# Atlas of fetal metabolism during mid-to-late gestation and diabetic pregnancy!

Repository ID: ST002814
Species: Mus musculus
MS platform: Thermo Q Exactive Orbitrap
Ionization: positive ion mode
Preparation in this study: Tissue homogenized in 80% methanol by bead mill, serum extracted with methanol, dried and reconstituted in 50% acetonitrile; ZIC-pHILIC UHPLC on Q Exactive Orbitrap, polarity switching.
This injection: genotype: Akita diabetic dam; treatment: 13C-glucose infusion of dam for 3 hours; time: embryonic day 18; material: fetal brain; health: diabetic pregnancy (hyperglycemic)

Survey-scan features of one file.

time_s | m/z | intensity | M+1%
475 | 198.0523 | 1.6e5 | -
475 | 148.0422 | 1.3e5 | -
475 | 297.1476 | 6.6e4 | -
475 | 441.1477 | 6.1e4 | -
475 | 136.0214 | 4.9e4 | -
475 | 425.0432 | 4.4e4 | -
478 | 148.1077 | 2.1e5 | -
478 | 287.1361 | 1.9e5 | -
478 | 148.0136 | 1.8e5 | -
478 | 185.0482 | 1.8e5 | -
478 | 435.1267 | 1.7e5 | -
478 | 436.1305 | 8.8e4 | -
478 | 493.1219 | 7.9e4 | -
478 | 203.1139 | 7.7e4 | -
478 | 421.1106 | 7.2e4 | -
478 | 80.9731 | 6.5e4 | -
478 | 86.0516 | 6.4e4 | -
478 | 654.2053 | 6.1e4 | -
478 | 149.1116 | 6.0e4 | -
478 | 149.0440 | 6.0e4 | -
478 | 437.1342 | 5.9e4 | -
478 | 151.0673 | 5.6e4 | -
481 | 339.1070 | 1.5e5 | -
481 | 339.1421 | 1.4e5 | -
481 | 86.0962 | 1.3e5 | -
481 | 309.0868 | 1.3e5 | -
481 | 156.0417 | 1.1e5 | -
481 | 71.0728 | 7.1e4 | -
481 | 238.0446 | 6.4e4 | -
481 | 103.0586 | 5.6e4 | -
481 | 175.0711 | 4.4e4 | -
484 | 102.0553 | 2.2e5 | -
484 | 582.2097 | 2.2e5 | 22
484 | 148.0121 | 2.1e5 | -
484 | 168.0436 | 2.0e5 | -
484 | 366.9503 | 1.1e5 | -
484 | 389.1203 | 9.8e4 | -
484 | 550.2044 | 8.4e4 | -
484 | 345.1053 | 6.1e4 | -
484 | 353.1077 | 5.9e4 | -
484 | 136.0490 | 4.8e4 | -
484 | 264.0540 | 4.7e4 | -
487 | 301.1264 | 2.3e5 | -
487 | 246.0790 | 1.6e5 | -
487 | 336.1394 | 1.3e5 | -
487 | 222.0288 | 1.2e5 | -
487 | 331.0691 | 9.4e4 | -
487 | 146.1651 | 4.4e4 | -
490 | 184.0523 | 2.2e5 | -
490 | 279.1181 | 2.0e5 | -
490 | 359.1205 | 1.1e5 | -
490 | 148.1096 | 8.4e4 | -
490 | 274.0679 | 8.2e4 | -
490 | 384.1138 | 6.4e4 | -
490 | 177.0521 | 6.3e4 | -
493 | 88.0398 | 1.7e5 | -
493 | 116.0344 | 1.5e5 | -
493 | 144.0653 | 8.3e4 | -
493 | 329.1482 | 6.2e4 | -
493 | 177.1000 | 5.6e4 | -
493 | 250.0927 | 5.6e4 | -
493 | 113.0711 | 4.7e4 | -
493 | 71.0728 | 3.0e4 | -
496 | 360.1494 | 1.1e5 | -
496 | 176.0478 | 1.0e5 | -
496 | 137.0547 | 9.4e4 | -
496 | 212.1033 | 8.9e4 | -
496 | 428.1777 | 8.5e4 | -
496 | 672.1792 | 8.0e4 | -
496 | 271.1032 | 7.1e4 | -
496 | 359.1472 | 5.7e4 | -
496 | 238.0918 | 5.5e4 | -
496 | 221.1127 | 4.8e4 | -
496 | 134.0857 | 4.8e4 | -
496 | 214.0107 | 4.5e4 | -
496 | 387.1899 | 3.9e4 | -
496 | 328.1241 | 3.9e4 | -
499 | 79.0217 | 1.2e5 | -
499 | 306.0577 | 1.0e5 | 27
499 | 263.0492 | 7.8e4 | -
499 | 275.0518 | 6.4e4 | -
499 | 284.0522 | 5.9e4 | -
499 | 560.0777 | 5.7e4 | -
499 | 489.3990 | 4.3e4 | -
499 | 125.0710 | 3.7e4 | -
499 | 515.1095 | 3.6e4 | -
499 | 207.0973 | 3.6e4 | -
499 | 129.0659 | 2.8e4 | -
499 | 309.1285 | 2.3e4 | -
502 | 184.0971 | 2.3e5 | -
502 | 356.0862 | 1.9e5 | -
502 | 190.0471 | 1.9e5 | -
502 | 195.0029 | 1.1e5 | -
502 | 661.1270 | 1.0e5 | -
502 | 88.1125 | 7.7e4 | -
502 | 264.0388 | 7.6e4 | -
502 | 360.0595 | 6.4e4 | -
502 | 500.1049 | 5.8e4 | -
502 | 488.8252 | 5.3e4 | -
502 | 187.0187 | 5.1e4 | -
